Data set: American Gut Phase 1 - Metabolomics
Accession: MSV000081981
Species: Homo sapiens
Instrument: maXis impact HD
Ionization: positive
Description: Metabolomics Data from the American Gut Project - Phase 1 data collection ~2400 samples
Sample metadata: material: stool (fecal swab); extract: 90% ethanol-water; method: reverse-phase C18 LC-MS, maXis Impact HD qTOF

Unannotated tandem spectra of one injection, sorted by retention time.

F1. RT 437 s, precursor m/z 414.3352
	233.168: 10000
	119.083: 5533
	297.244: 5533
	80.948: 5318
	227.234: 5318
	233.220: 4043
	129.055: 3618
	232.979: 3618

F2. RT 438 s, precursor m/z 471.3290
	471.331: 10000
	285.936: 1136
	118.097: 942
	217.953: 909
	247.202: 812
	440.328: 779
	184.892: 682
	192.949: 649
	297.180: 617
	468.397: 617
	174.948: 519
	333.209: 519

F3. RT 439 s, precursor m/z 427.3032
	427.307: 10000
	269.184: 1033
	411.320: 1033
	347.766: 974
	150.139: 856
	128.082: 708
	81.070: 679
	164.921: 620
	272.239: 620
	111.079: 590
	271.188: 561
	322.902: 561
	307.257: 531
	425.317: 472

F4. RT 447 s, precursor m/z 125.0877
	84.057: 10000
	107.060: 9380
	85.039: 6880

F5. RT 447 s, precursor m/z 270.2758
	270.279: 10000
	201.114: 422
	151.148: 404
	152.007: 349
	149.134: 312

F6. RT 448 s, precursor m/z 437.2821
	98.986: 10000
	377.264: 5563
	435.319: 4435
	342.014: 4000
	378.269: 3914
	167.107: 3131
	81.032: 2781
	121.099: 2781
	188.935: 2174
	191.124: 2174
	159.112: 1913
	356.085: 1913
	252.878: 1739
	91.052: 1653
	283.254: 1653
	376.297: 1653
	109.099: 1566
	255.235: 1478

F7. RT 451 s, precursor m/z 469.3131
	469.314: 10000
	467.541: 4788
	466.538: 4578
	215.143: 1111
	466.488: 1111
	144.101: 1031
	103.038: 847
	177.164: 714
	222.969: 714
	140.961: 662
	171.011: 635
	423.256: 635
	107.066: 609
	126.026: 609
	128.052: 609
	465.152: 582
	421.240: 555
	466.328: 555
	271.234: 529
	467.433: 529
	107.086: 503
	155.011: 476
	467.360: 476
	437.341: 450
	467.305: 450

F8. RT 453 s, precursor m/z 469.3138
	469.312: 10000
	466.535: 1737
	467.537: 1377
	89.060: 709
	289.283: 493
	181.892: 442
	451.787: 401
	467.252: 349
	219.215: 319
	325.335: 298
	184.161: 288
	185.185: 278
	190.899: 278
	377.171: 278
	303.125: 267
	103.949: 257
	182.093: 257
	222.988: 247
	207.201: 236
	287.268: 226
	270.196: 206
	311.867: 206
	452.232: 206
	439.845: 185
	467.428: 185
	163.146: 164
	377.357: 164
	466.797: 164

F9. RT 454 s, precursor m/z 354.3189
	331.305: 10000
	354.321: 2491
	332.304: 1282
	235.237: 1228
	295.281: 1068
	75.029: 961
	131.091: 925
	95.016: 783
	117.071: 783
	313.286: 747
	314.294: 747
	109.106: 712
	141.114: 641
	133.085: 623
	160.120: 569
	271.254: 551
	103.057: 534
	149.080: 534
	315.298: 534
	309.901: 516
	95.085: 498
	251.286: 498
	321.300: 498
	270.194: 480
	311.218: 480
	332.744: 480
	243.893: 463
	77.007: 445

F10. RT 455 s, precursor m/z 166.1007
	124.088: 10000
	166.098: 8057
	84.046: 1327
	125.072: 836
	116.926: 762
	84.963: 712
	149.073: 639
	125.089: 540

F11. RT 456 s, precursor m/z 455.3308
	455.337: 10000
	441.299: 804
	347.095: 652
	179.067: 587
	151.070: 544
	175.150: 478
	393.740: 478
	452.303: 478
	392.321: 457
	398.890: 435
	439.349: 435
	375.118: 370

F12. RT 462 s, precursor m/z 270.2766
	270.280: 10000
	85.103: 220
	229.144: 207
	125.136: 200
	124.081: 174
	88.075: 168
	254.242: 161
	245.965: 155

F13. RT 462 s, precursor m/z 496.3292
	496.331: 10000
	494.566: 8584
	221.140: 1588
	233.138: 1067
	133.089: 1042
	362.717: 943
	373.205: 819
	479.396: 794
	322.748: 769
	175.138: 745
	144.077: 720
	98.987: 620
	145.901: 620
	441.316: 620
	481.244: 595
	397.325: 571
	297.168: 521
	452.371: 521
	475.349: 521
	135.119: 496
	391.316: 496
	460.268: 471
	494.347: 471
	217.125: 447
	225.262: 447
	343.119: 447
	493.734: 447
	475.404: 422

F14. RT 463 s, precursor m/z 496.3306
	494.565: 10000
	496.337: 8257
	111.119: 1598
	127.083: 1272
	113.138: 1243
	233.182: 1243
	461.405: 1095
	485.360: 1065
	124.079: 947
	494.352: 947
	321.168: 917
	485.836: 887
	377.219: 858
	133.088: 828
	197.134: 769
	377.319: 710
	135.117: 681
	317.320: 681
	333.197: 681
	324.302: 651
	124.119: 621
	407.202: 562
	376.289: 503
	99.112: 473
	188.890: 473
	457.335: 473

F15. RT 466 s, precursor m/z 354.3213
	331.302: 10000
	354.320: 3789
	332.306: 2947
	99.064: 2578
	349.315: 2578
	313.292: 2236
	350.319: 1500
	141.113: 947
	159.122: 895
	97.041: 869
	109.105: 842
	161.096: 816
	77.008: 789
	146.106: 789
	335.093: 789
	338.339: 763
	118.075: 737
	297.237: 737
	349.654: 737
	295.159: 710
	277.213: 658
	333.288: 658
	149.098: 605
	299.202: 579
	187.152: 553
	81.067: 526
	295.276: 526
	117.077: 447

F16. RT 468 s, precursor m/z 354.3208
	331.303: 10000
	313.290: 2428
	77.005: 2109
	332.303: 1589
	117.073: 1416
	131.088: 1329
	137.129: 1156
	120.088: 1041
	338.357: 983
	349.315: 925
	85.049: 867
	115.058: 867
	83.086: 809
	101.040: 781
	146.110: 751
	111.063: 723
	148.088: 723
	149.101: 723
	183.174: 723
	99.063: 693
	113.077: 693
	193.082: 693
	129.072: 665
	75.028: 636
	141.113: 636
	147.085: 636
	198.160: 636
	330.726: 636

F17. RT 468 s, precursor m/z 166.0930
	124.088: 10000
	125.070: 1354
	123.089: 1015
	126.062: 827

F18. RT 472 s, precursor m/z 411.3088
	411.308: 10000
	120.082: 1215
	279.206: 1050
	409.161: 1050
	393.309: 912
	118.998: 746
	409.252: 746
	346.182: 663
	137.131: 608
	369.045: 552
	409.216: 470
	245.102: 442

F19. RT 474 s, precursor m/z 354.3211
	331.304: 10000
	313.296: 2395
	332.305: 1727
	75.027: 1504
	314.298: 1476
	117.072: 1226
	113.079: 947
	79.028: 891
	101.040: 864
	110.072: 752
	161.105: 752
	163.142: 752
	165.162: 668
	349.315: 668
	333.294: 641
	295.280: 613
	147.085: 585
	335.225: 585
	77.003: 557
	93.036: 557
	351.000: 529
	141.111: 501
	209.192: 501
	352.148: 474

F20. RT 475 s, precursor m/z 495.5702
	495.572: 10000
	135.118: 2217
	460.058: 1855
	437.106: 1752
	435.814: 1495
	312.301: 1444
	451.226: 1237
	302.073: 1082
	406.362: 1031
	449.327: 1031
	121.102: 928
	133.088: 928
	311.296: 928
	404.251: 928

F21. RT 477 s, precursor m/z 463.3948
	89.061: 10000
	85.103: 9473
	196.062: 6489
	127.146: 5088
	365.196: 5088
	133.086: 4912
	177.112: 4736
	223.070: 4561
	343.181: 4211
	396.318: 4036
	149.098: 3860
	322.145: 3860
	345.319: 3684
	439.854: 3684
	210.012: 3508
	300.137: 3508
	422.034: 3508
	293.876: 3333
	446.352: 3157
	281.042: 2808

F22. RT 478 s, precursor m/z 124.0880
	124.087: 10000
	83.063: 160

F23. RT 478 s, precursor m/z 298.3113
	298.312: 10000
	256.266: 2216
	211.198: 372
	279.241: 363
	296.300: 261
	83.085: 242
	295.984: 233
	236.837: 223
	143.098: 214
	155.142: 205
	296.160: 205
	251.233: 186
	256.235: 186
	265.251: 186
	256.889: 168

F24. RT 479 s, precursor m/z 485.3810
	485.379: 10000
	130.066: 786
	197.128: 690
	81.032: 643
	381.258: 643
	117.093: 571
	482.365: 547
	315.289: 524
	312.222: 500
	233.154: 381
	296.356: 381

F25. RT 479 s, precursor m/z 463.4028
	297.082: 10000
	133.084: 6401
	221.129: 6201
	165.096: 5601
	391.839: 5601
	205.197: 5400
	270.321: 5000
	177.101: 4800
	86.064: 4600
	89.057: 4399
	405.838: 4199
	223.059: 3799
	403.220: 3601
	226.263: 3401

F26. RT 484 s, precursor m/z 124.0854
	124.087: 10000
	107.061: 210
	84.043: 150
	83.060: 118
	96.061: 118
	122.083: 107
	105.045: 91

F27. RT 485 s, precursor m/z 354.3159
	331.303: 10000
	354.317: 7930
	313.297: 3274
	332.308: 2372
	113.078: 1592
	295.286: 1261
	141.111: 1231
	99.062: 1141
	311.287: 1141
	333.313: 1021
	139.128: 931
	153.170: 901
	84.089: 871
	77.005: 811
	239.190: 811
	143.087: 781
	221.234: 781
	339.339: 781
	335.185: 691
	87.044: 660
	142.126: 660
	125.091: 630
	352.363: 630
	127.080: 601
	303.809: 601
	169.142: 571
	275.240: 571
	329.282: 540

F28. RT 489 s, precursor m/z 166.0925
	124.087: 10000
	125.092: 1331
	127.170: 603

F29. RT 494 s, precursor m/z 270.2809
	270.281: 10000
	81.071: 625
	173.136: 568
	196.131: 568
	252.268: 549
	225.993: 530
	85.100: 493
	85.063: 474
	237.223: 435
	83.085: 417
	84.081: 417
	171.098: 398

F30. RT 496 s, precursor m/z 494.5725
	494.569: 10000
	98.985: 823
	492.575: 823
	362.279: 595
	139.150: 526
	262.828: 526
	268.173: 473
	455.851: 403
	459.393: 403
	125.132: 350
	492.002: 350
	450.144: 315
	465.368: 315
	361.912: 298
	435.281: 280

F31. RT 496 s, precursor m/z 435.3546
	98.984: 10000
	196.003: 1129
	433.310: 1129
	183.954: 1003
	194.998: 972
	149.128: 909
	181.003: 909
	210.989: 815
	97.100: 784
	281.109: 784
	93.028: 721
	277.226: 690
	292.194: 564
	421.084: 502

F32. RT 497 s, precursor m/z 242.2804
	242.284: 10000
	85.101: 1833
	157.092: 510
	225.188: 454
	214.880: 416
	111.080: 378

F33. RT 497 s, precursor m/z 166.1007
	124.088: 10000
	85.040: 840
	123.873: 815
	136.063: 667
	142.968: 642
	83.062: 617
	124.139: 593
	125.089: 568
	108.079: 420

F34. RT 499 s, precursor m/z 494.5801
	98.984: 10000
	137.014: 8258
	375.195: 7609
	477.423: 5867
	175.147: 5218
	256.263: 5218
	283.265: 5218
	175.129: 4782
	295.088: 4782
	460.000: 4782
	244.061: 4565
	454.055: 4565

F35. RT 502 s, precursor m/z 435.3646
	98.984: 10000
	433.291: 1479
	165.986: 876
	184.126: 822
	212.046: 822
	131.071: 740
	247.014: 685
	116.998: 630
	197.008: 575
	213.114: 575
	180.958: 548
	267.176: 548
	297.024: 521
	433.367: 493

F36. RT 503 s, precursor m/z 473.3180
	473.320: 10000
	361.191: 7710
	417.256: 6445
	305.130: 4109
	249.067: 3779
	362.196: 2793
	418.257: 1479
	471.327: 1302
	169.044: 556
	255.317: 556
	250.070: 430
	306.139: 405
	173.032: 379
	152.982: 354
	315.922: 354
	434.297: 341
	305.093: 329
	471.218: 329
	191.057: 316
	417.791: 316
	190.899: 303
	240.118: 303
	412.676: 303
	419.276: 303
	168.064: 291
	337.010: 278
	151.020: 266
	304.771: 253

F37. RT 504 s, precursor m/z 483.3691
	483.367: 10000
	480.552: 3281
	481.571: 1069
	87.044: 992
	480.831: 764
	244.100: 687
	481.549: 687
	215.133: 662
	441.223: 636
	338.332: 585
	480.359: 560
	481.365: 560
	303.230: 534

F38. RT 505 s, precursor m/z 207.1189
	165.114: 10000
	149.073: 4416
	191.147: 4081
	150.069: 4001
	148.095: 3583
	167.109: 3415
	124.085: 2416
	83.061: 1916
	171.119: 1916
	191.088: 1833
	110.073: 1583

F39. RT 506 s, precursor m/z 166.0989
	166.099: 10000
	124.087: 8677
	84.047: 1428
	125.074: 339

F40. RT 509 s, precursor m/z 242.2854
	242.286: 10000
	85.104: 1172
	142.836: 594
	99.045: 511
	183.211: 479
	224.164: 479
	184.087: 446
	150.095: 380
	224.193: 380
	216.075: 297
	200.113: 280

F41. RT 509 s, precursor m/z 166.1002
	166.097: 10000
	124.087: 2974
	148.085: 535
	84.044: 508
	125.088: 378
	125.068: 339
	149.053: 326
	123.078: 235

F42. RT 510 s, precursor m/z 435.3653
	98.985: 10000
	178.998: 1464
	229.001: 1219
	433.289: 1128
	267.189: 1067
	197.010: 823
	375.201: 823
	237.147: 793
	435.366: 732
	265.939: 701
	169.031: 671
	262.815: 640
	315.302: 640
	184.977: 610
	195.174: 610
	267.077: 610
	279.196: 610
	414.346: 549
	202.076: 518
	215.907: 488
	353.275: 488

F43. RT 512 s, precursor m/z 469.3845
	469.386: 10000
	466.534: 9668
	467.537: 4695
	467.267: 946
	466.482: 891
	467.327: 835
	466.363: 594
	232.020: 519
	420.378: 501
	467.101: 501
	125.003: 482
	330.201: 482
	411.246: 482
	315.175: 427
	147.116: 390
	231.206: 390
	284.809: 352
	371.212: 352
	403.681: 352
	214.252: 334

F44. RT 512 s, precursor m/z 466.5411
	223.076: 10000
	96.087: 8923
	95.086: 8648
	227.050: 8381
	283.171: 8109
	345.312: 6486
	464.521: 6486
	97.102: 5947
	224.117: 5947
	371.107: 5947
	133.087: 5405
	240.150: 5405
	383.322: 5405
	389.180: 5405
	397.255: 5405
	447.399: 4866
	302.147: 4595
	257.221: 4324
	464.930: 4324

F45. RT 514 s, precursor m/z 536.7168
	282.283: 10000
	175.133: 2754
	299.303: 1677
	186.128: 1497
	224.163: 1437
	81.070: 1048
	233.172: 1048
	281.309: 1048
	117.094: 1018
	355.197: 1018
	357.082: 928
	284.811: 898
	99.082: 869
	533.435: 869
	301.303: 839
	318.245: 839
	534.528: 778
	281.269: 748
	141.092: 718
	216.143: 718
	283.286: 718
	313.160: 718
	355.074: 688
	356.075: 659
	371.106: 629
	373.112: 629
	291.210: 599
	177.043: 569

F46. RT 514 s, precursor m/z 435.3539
	98.986: 10000
	151.081: 1010
	211.992: 860
	196.985: 673
	433.299: 635
	198.986: 598
	85.098: 505
	180.980: 505
	216.011: 486
	216.997: 467
	191.074: 449
	211.027: 449
	350.186: 449
	207.143: 430
	214.007: 430
	146.916: 411
	196.004: 392
	107.050: 374
	394.879: 374
	135.008: 355
	194.992: 355
	210.996: 355
	91.054: 336
	198.014: 336
	267.168: 336
	169.100: 318
	249.077: 299

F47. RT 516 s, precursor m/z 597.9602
	173.155: 10000
	115.110: 3940
	214.159: 3501
	81.032: 3198
	185.134: 2524
	310.309: 2222
	164.995: 1616
	175.130: 1616
	101.100: 1448
	135.116: 1448
	311.316: 1381
	369.268: 1313
	311.213: 1279
	595.518: 1246
	131.099: 1212
	243.174: 1145
	282.290: 1145
	331.230: 1077
	482.246: 1077
	117.091: 1010
	168.038: 1010
	594.566: 1010
	174.158: 977
	267.114: 977
	574.411: 977
	462.041: 943
	594.883: 943
	137.133: 909

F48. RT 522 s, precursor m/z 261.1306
	261.131: 10000
	225.080: 1160
	203.043: 801
	184.961: 718
	259.267: 718
	135.115: 608
	258.025: 470

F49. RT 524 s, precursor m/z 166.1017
	166.099: 10000
	124.088: 8003
	124.055: 487
	148.088: 475
	125.080: 450
	123.080: 374
	127.050: 362
	109.077: 337
	84.043: 275
	149.083: 237

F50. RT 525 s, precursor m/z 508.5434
	508.548: 10000
	284.298: 672
	256.265: 656
	505.319: 656
	337.123: 571
	321.162: 555
	257.270: 538
	311.298: 454
	269.149: 420
	85.101: 403
	103.038: 403
	507.035: 403
	87.045: 387
	449.395: 370
	341.367: 353
	506.553: 353
	326.341: 336
	460.875: 319
	256.308: 303
	458.189: 303
	506.305: 303
	328.142: 286
	456.800: 269

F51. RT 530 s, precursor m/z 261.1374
	191.124: 10000
	231.025: 8888
	147.104: 7499
	259.273: 7222
	126.101: 6945
	212.079: 6110
	201.088: 5000
	185.867: 4720
